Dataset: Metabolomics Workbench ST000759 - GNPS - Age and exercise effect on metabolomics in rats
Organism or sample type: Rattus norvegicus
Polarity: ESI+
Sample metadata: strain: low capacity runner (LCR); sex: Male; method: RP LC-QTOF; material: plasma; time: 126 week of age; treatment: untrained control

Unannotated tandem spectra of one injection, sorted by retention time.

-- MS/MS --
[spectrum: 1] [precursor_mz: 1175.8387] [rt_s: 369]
m/e|height
1175.8416|1.000
1172.0269|0.012
1171.4857|0.012
830.5750|0.079
829.5759|0.026
829.5417|0.044
828.5497|0.272
828.5075|0.010
808.6016|0.010
807.5684|0.016
806.5658|0.232
805.5866|0.036
804.5647|0.077
796.5481|0.015
783.5552|0.041
782.5464|0.019
769.4500|0.020
759.5822|0.025
745.4798|0.055
741.5849|0.035
740.5996|0.046
740.5685|0.141
739.5720|0.456
717.5928|0.306
681.4891|0.055
680.4955|0.063
309.2722|0.021
184.0704|0.023

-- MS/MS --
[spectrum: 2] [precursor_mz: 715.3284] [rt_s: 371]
m/e|height
697.5847|0.093
600.5175|0.143
574.4895|0.533
309.2831|0.082
184.0732|1.000
124.9973|0.039

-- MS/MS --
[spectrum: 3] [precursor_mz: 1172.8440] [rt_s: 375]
m/e|height
1172.8297|1.000
1168.5100|0.023
829.5699|0.032
828.5428|0.034
807.5709|0.018
806.5851|0.013
806.5587|0.012
805.5506|0.323
804.5510|0.571
783.5641|0.197
782.5631|0.547
781.5511|0.183
780.5474|0.341
760.5678|0.022
759.5687|0.151
758.5663|0.302
746.4708|0.018
745.4727|0.025
721.4918|0.024
622.4866|0.029
621.4926|0.028
597.4761|0.017
478.3055|0.016
309.2746|0.019
184.0730|0.080

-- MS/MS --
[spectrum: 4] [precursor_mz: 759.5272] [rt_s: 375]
m/e|height
757.1495|0.173
576.5046|0.025
497.3408|0.044
496.3362|0.034
185.0750|0.389
184.9614|0.054
184.8551|0.025
184.0726|1.000
125.0000|0.100
86.0982|0.046

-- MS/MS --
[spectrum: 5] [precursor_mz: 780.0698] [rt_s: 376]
m/e|height
760.5740|0.382
759.5690|1.000
758.5691|0.588
721.4767|0.191
597.4847|0.149
579.5473|0.035
575.5042|0.030
185.0767|0.074
184.0742|0.529

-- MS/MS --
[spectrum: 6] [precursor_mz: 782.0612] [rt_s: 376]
m/e|height
782.0536|0.064
780.5499|0.113
780.0677|0.021
759.5657|0.083
758.5698|0.087
722.4774|0.077
598.4835|0.080
597.4828|0.029
184.0735|1.000
125.0004|0.021

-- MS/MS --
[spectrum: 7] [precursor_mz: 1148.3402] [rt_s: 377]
m/e|height
1148.3281|0.592
780.5468|1.000
758.5668|0.712
721.4784|0.067
597.4885|0.036
184.0725|0.049

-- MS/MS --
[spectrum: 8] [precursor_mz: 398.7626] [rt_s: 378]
m/e|height
398.7618|0.265
319.1948|1.000
295.1958|0.069
163.0148|0.024
124.9999|0.025
86.0981|0.020

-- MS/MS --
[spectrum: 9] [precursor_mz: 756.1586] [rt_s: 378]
m/e|height
732.5458|0.080
185.0804|0.040
184.0963|0.030
184.0722|1.000
125.0006|0.025

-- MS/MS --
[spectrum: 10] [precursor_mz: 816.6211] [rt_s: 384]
m/e|height
816.6157|0.282
758.5687|1.000
184.0735|0.129

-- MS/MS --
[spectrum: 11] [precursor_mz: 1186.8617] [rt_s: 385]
m/e|height
1186.8500|1.000
832.5630|0.010
831.5855|0.025
831.5532|0.021
830.5661|0.058
809.5906|0.027
808.5718|0.149
807.5662|0.194
806.5669|0.257
805.5657|0.016
804.5635|0.049
796.5829|0.013
785.5847|0.062
784.5801|0.116
783.5567|0.039
782.5601|0.066
781.5538|0.128
780.5471|0.139
759.5746|0.010
759.5508|0.024
758.5728|0.050
748.5057|0.037
747.5104|0.014
747.4802|0.021
745.4874|0.013
623.4856|0.013
597.4885|0.012
184.0732|0.014

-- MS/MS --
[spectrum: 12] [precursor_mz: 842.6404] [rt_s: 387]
m/e|height
842.6312|0.191
784.5831|1.000
783.4895|0.049
659.5013|0.040
184.0728|0.107

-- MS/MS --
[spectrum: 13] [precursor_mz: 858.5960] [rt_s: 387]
m/e|height
858.5926|1.000
855.8438|0.007
841.4917|0.056
814.5229|0.024
806.5651|0.006
799.5214|0.007
799.4978|0.012
799.4612|0.036
798.5273|0.007
785.5844|0.013
759.5733|0.044
758.5711|0.023
675.5257|0.010
675.4806|0.007
184.0733|0.106

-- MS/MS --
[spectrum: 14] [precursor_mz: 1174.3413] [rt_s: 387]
m/e|height
1174.3492|1.000
830.5579|0.022
822.5968|0.015
809.5807|0.013
808.5696|0.038
807.5688|0.050
806.6024|0.021
806.5612|0.231
805.5452|0.011
804.5560|0.020
796.5464|0.012
786.5822|0.018
785.6108|0.011
785.5666|0.029
784.5827|0.183
783.5540|0.015
782.5884|0.011
782.5580|0.051
781.5507|0.064
780.5513|0.172
760.5663|0.025
759.5707|0.032
759.5355|0.011
758.5634|0.133
747.4888|0.022
746.5635|0.021
309.2759|0.015
184.0735|0.029

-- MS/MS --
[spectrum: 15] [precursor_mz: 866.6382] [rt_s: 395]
m/e|height
866.6367|0.265
808.5830|1.000
184.0732|0.095

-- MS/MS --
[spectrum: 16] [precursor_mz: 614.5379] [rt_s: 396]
m/e|height
614.5313|1.000
597.3875|0.170
579.4983|0.011
579.3752|0.130
579.3505|0.121
563.3331|0.173
549.3159|0.073
535.2668|0.021
532.3571|0.043
532.3353|0.011
415.2345|0.038
309.0746|0.008
309.0455|0.071
295.0385|0.008
295.0274|0.064
281.0133|0.213
266.9958|0.028
252.9832|0.016
252.9720|0.022
224.9529|0.028
88.1129|0.385

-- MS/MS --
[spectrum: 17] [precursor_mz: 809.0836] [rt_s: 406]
m/e|height
809.0810|0.486
798.5123|0.131
798.4801|0.055
797.5111|0.186
786.5965|0.025
783.5682|0.725
782.5650|0.789
774.5200|0.030
761.5839|0.624
760.5809|1.000
749.5297|0.060
749.4918|0.059
724.5128|0.027
723.5273|0.029
723.4991|0.089
674.5210|0.123
673.5290|0.062
673.4966|0.045
626.5205|0.049
625.5256|0.040
625.5002|0.027
600.5071|0.052
599.5068|0.087
577.5222|0.054
506.3791|0.024
184.0734|0.707
146.9837|0.036
124.9990|0.034

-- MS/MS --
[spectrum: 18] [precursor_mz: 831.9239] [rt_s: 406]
m/e|height
828.5353|0.028
812.6033|0.310
811.6011|1.000
810.6011|0.737
773.5844|0.072
744.5861|0.106
648.5641|0.038
186.0784|0.024
185.0783|0.053
184.0744|0.460

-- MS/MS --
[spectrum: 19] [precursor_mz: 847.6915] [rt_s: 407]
m/e|height
789.6078|0.042
760.5844|1.000
184.0734|0.111

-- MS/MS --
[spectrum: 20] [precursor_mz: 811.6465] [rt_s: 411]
m/e|height
809.0165|0.173
525.3745|0.042
524.3735|0.029
185.0753|0.405
184.0728|1.000
125.0004|0.091
86.0981|0.039

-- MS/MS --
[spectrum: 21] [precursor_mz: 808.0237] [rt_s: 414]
m/e|height
788.6059|0.458
787.6036|1.000
786.5969|0.706
749.5056|0.025
185.0768|0.048
184.0727|0.428

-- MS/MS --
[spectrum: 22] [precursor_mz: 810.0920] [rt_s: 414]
m/e|height
810.0865|0.097
808.5812|0.185
808.0139|0.029
787.6035|0.137
786.5985|0.154
774.5132|0.024
773.5064|0.026
750.5109|0.082
749.5136|0.031
650.5211|0.022
649.5165|0.032
626.5181|0.075
625.5154|0.023
184.0732|1.000
125.0001|0.023

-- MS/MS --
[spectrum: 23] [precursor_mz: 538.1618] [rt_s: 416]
m/e|height
538.1638|1.000
521.1370|0.188
505.1035|0.260
417.0344|0.144
416.0347|0.032
415.0369|0.021
400.9980|0.010
357.0675|0.008
343.0174|0.070
342.0180|0.021
341.0192|0.033
328.9630|0.080
327.9659|0.011
326.9651|0.040
283.0495|0.337
282.0533|0.121
281.0522|0.264
267.0141|0.015
265.0247|0.015
223.0808|0.019
223.0657|0.012
221.0855|0.027
209.0347|0.010
207.0313|0.014
149.0623|0.023
148.0664|0.018
147.0668|0.058
73.0478|0.017

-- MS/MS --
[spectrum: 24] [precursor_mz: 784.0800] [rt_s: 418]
m/e|height
782.5593|0.038
782.4878|0.031
781.5583|0.092
781.0658|0.025
780.5790|0.044
780.5506|0.111
763.5812|0.031
759.5902|0.028
759.5679|0.082
758.5733|0.085
749.5112|0.049
724.4985|0.036
625.5081|0.031
603.5339|0.022
600.4947|0.025
503.3165|0.025
185.0732|0.093
184.0730|1.000
124.9986|0.033
86.0970|0.024

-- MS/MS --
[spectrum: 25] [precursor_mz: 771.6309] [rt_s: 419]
m/e|height
771.6216|1.000
753.6318|0.006
630.5459|0.157
629.5466|0.021
628.5378|0.023
185.0770|0.007
184.0736|0.201

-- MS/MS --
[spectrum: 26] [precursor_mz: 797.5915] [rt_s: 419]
m/e|height
786.5989|1.000
749.5081|0.140
738.5117|0.025
656.5593|0.020
625.5153|0.104
603.5353|0.027
502.3287|0.022
185.0768|0.025
184.0733|0.723

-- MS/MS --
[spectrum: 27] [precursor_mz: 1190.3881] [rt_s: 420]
m/e|height
1190.3776|1.000
832.5852|0.020
812.5962|0.021
810.5807|0.021
809.5848|0.045
808.5804|0.889
787.5964|0.046
786.5974|0.630
749.5071|0.048
625.5146|0.037
603.5278|0.020
184.0737|0.053

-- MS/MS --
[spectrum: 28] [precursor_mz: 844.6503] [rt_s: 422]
m/e|height
844.6508|0.231
786.5989|1.000
184.0730|0.108

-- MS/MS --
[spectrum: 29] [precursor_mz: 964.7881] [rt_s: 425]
m/e|height
964.7950|0.625
689.0448|0.034
574.5171|1.000
413.2665|0.182

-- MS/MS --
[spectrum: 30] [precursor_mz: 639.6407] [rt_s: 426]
m/e|height
639.6380|1.000
622.3093|0.015
552.5327|0.094
534.5251|0.217
516.5145|0.018
264.2682|0.065
88.1136|0.534

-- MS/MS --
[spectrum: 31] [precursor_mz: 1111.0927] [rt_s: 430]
m/e|height
836.5885|0.106
835.5758|0.318
835.0599|0.131
834.5782|0.061
834.0593|0.060
832.5844|0.030
813.5895|0.060
812.6361|0.097
812.6102|0.114
812.5793|0.030
810.6232|0.045
809.6128|0.030
809.0748|0.060
808.5529|0.139
787.6043|0.343
786.5956|0.152
784.5576|0.103
783.5552|0.044
720.5566|0.448
579.5397|0.202
574.5173|0.038
559.5424|0.948
559.5063|0.041
559.4974|0.037
558.5765|0.041
558.5427|1.000
311.2981|0.037
309.2782|0.083

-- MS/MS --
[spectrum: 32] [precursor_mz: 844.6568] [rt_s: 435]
m/e|height
786.6004|1.000
784.5824|0.067
682.6312|0.070
664.6144|0.023
184.0729|0.133

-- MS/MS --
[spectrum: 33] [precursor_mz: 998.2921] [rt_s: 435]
m/e|height
998.2891|1.000
981.5531|0.018
963.2941|0.023
963.2408|0.105
784.5612|0.007
725.1566|0.006
579.5317|0.019
519.1264|0.009
503.1099|0.062
445.1422|0.020
445.1191|0.107
445.1013|0.017
429.0895|0.148
415.0538|0.007
371.1014|0.165
355.0705|0.155
341.0195|0.041
309.2734|0.008
297.0866|0.012
281.0523|0.034
267.0193|0.006
266.9954|0.017
223.0641|0.014
221.0813|0.016

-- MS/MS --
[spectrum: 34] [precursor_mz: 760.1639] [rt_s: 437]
m/e|height
758.1539|0.109
717.4456|0.025
603.8906|0.022
579.5446|0.051
185.0729|0.055
184.0730|1.000
86.0957|0.025

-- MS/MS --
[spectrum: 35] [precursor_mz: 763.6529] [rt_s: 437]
m/e|height
761.1679|0.078
511.3575|0.023
185.0761|0.376
184.0730|1.000
125.0001|0.060
86.0982|0.022

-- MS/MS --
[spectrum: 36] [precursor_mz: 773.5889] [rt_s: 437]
m/e|height
762.5925|0.717
725.5065|0.084
601.5115|0.059
579.5316|0.035
185.0755|0.120
184.0730|1.000

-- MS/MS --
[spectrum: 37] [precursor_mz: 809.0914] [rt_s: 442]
m/e|height
809.1021|1.000
790.6528|0.200
788.6182|0.114
785.5920|0.100
784.5876|0.952
774.5734|0.180
762.5899|0.068
751.5168|0.067
750.5009|0.065
749.5536|0.086
749.5217|0.135
749.4928|0.083
748.5534|0.089
725.5167|0.089
725.4842|0.043
650.5891|0.124
628.6062|0.165
625.5755|0.078
625.5175|0.151
603.5332|0.053
601.5023|0.047
580.5310|0.073
507.3604|0.042
506.3512|0.047
504.3522|0.063
264.2679|0.090
184.0731|0.335
146.9826|0.041

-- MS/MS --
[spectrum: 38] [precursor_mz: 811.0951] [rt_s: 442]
m/e|height
811.1022|0.372
788.6148|0.215
774.5781|0.049
752.5336|0.147
751.5225|0.611
650.5833|0.034
628.5358|0.087
627.5321|0.398
605.5480|0.147
184.0732|1.000
146.9816|0.062
124.9994|0.034

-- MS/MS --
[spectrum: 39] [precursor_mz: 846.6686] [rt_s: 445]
m/e|height
846.6617|0.284
788.6149|1.000
184.0733|0.110

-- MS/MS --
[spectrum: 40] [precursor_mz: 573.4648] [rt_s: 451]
m/e|height
573.4633|1.000
571.6301|0.007
556.4962|0.007
556.4344|0.016
556.4088|0.009
556.3758|0.007
538.4907|0.116
384.3099|0.016
356.2788|0.014
355.2792|0.006
327.2861|0.012
314.2788|0.013
313.2759|0.020
300.2586|0.014
299.2577|0.023
286.2413|0.006
285.2407|0.006
205.0846|0.006
59.0623|0.186

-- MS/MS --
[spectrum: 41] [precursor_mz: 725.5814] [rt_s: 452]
m/e|height
725.5714|1.000
708.4818|0.027
708.4461|0.007
666.5672|0.008
666.4905|0.042
665.4586|0.165
665.4186|0.011
664.4466|0.040
663.4495|0.006
652.4313|0.008
652.4144|0.007
638.4685|0.012
609.4102|0.034
609.3812|0.034
608.3802|0.020
607.3657|0.008
601.5144|0.013
553.3350|0.013
552.3104|0.011
542.4883|0.021
497.2616|0.007
496.2675|0.007
429.3733|0.014
413.2715|0.061
384.3489|0.006
335.1274|0.096
88.1127|0.018
59.0619|0.099

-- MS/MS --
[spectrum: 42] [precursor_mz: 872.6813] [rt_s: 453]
m/e|height
872.6749|0.479
814.6273|1.000
184.0729|0.082

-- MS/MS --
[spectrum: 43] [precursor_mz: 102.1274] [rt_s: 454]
m/e|height
102.1294|1.000
74.0992|0.014
60.0847|0.353
60.0480|0.562
58.0682|0.038

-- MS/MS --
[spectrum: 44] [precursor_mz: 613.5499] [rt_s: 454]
m/e|height
613.5443|0.918
578.5153|1.000
577.5071|0.036
568.5605|0.133
531.3441|0.051
413.2653|0.060
403.9842|0.097
385.1648|0.066
358.0738|0.056
358.0572|0.056
357.0761|0.056
357.0551|0.098
356.0682|0.042
355.0647|0.049
340.2864|0.117
339.2873|0.055
339.2765|0.186
338.2798|0.135
337.2821|0.160
337.2536|0.055
316.2792|0.155
315.2816|0.343
314.2740|0.418
313.2669|0.149
281.0621|0.087
222.0826|0.055
147.0673|0.036
59.0629|0.056

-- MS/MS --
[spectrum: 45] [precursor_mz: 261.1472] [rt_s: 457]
m/e|height
201.0654|0.434
178.0675|0.204
160.0400|0.387
158.9936|0.386
141.0393|0.636
141.0016|1.000
98.9738|0.571
88.1124|0.072

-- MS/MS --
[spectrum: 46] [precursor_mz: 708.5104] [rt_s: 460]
m/e|height
708.5084|1.000
667.2365|0.038
663.4503|0.606
607.3876|0.262
567.5483|0.014
551.3265|0.148
495.2661|0.144
439.2031|0.036
88.1128|0.024

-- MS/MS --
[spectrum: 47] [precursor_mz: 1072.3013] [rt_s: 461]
m/e|height
1072.3030|1.000
1037.2888|0.022
1037.2737|0.017
1037.2560|0.080
1021.2367|0.022
1021.1984|0.017
1010.6400|0.033
799.1743|0.020
784.5959|0.015
681.4918|0.018
667.1758|0.009
664.4626|0.022
593.1638|0.017
577.1124|0.012
503.1168|0.046
503.1008|0.006
445.1200|0.091
429.0837|0.081
415.0412|0.007
371.1054|0.131
355.0674|0.161
341.0419|0.010
341.0182|0.032
281.0537|0.062
266.9995|0.016
147.0656|0.008

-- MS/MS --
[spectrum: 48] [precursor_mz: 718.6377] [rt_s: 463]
m/e|height
718.6342|1.000
358.9763|0.035
185.0758|0.067
184.0705|0.640
136.0444|0.021
100.1110|0.341

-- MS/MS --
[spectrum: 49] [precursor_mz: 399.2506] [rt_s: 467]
m/e|height
399.2459|1.000
381.3111|0.286
338.9679|0.607
299.1590|0.251
256.9604|0.223
234.9013|0.015
214.9523|0.030
211.1380|0.088
199.0685|0.207
101.0983|0.081
88.1105|0.047
81.0655|0.018
59.0627|0.085
57.0715|0.023

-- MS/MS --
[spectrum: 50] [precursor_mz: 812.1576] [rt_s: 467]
m/e|height
812.1633|0.575
810.6442|0.450
810.6066|0.135
809.6436|0.399
793.6687|1.000
793.6237|0.143
788.6762|0.323
788.6232|0.152
788.5978|0.105
787.6553|0.233
787.6185|0.123
787.5941|0.095
777.5830|0.132
776.5952|0.151
753.5318|0.149
752.5856|0.474
751.5731|0.371
750.5762|0.074
649.6443|0.069
631.6137|0.634
630.6238|0.136
626.5880|0.178
613.6127|0.243
604.6004|0.083
265.2673|0.168
264.2708|0.216
185.0771|0.074
184.0732|0.891

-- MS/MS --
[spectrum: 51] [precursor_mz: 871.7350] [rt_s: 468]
m/e|height
871.7400|0.324
813.6840|1.000
812.5588|0.055
766.6502|0.025
184.0723|0.149
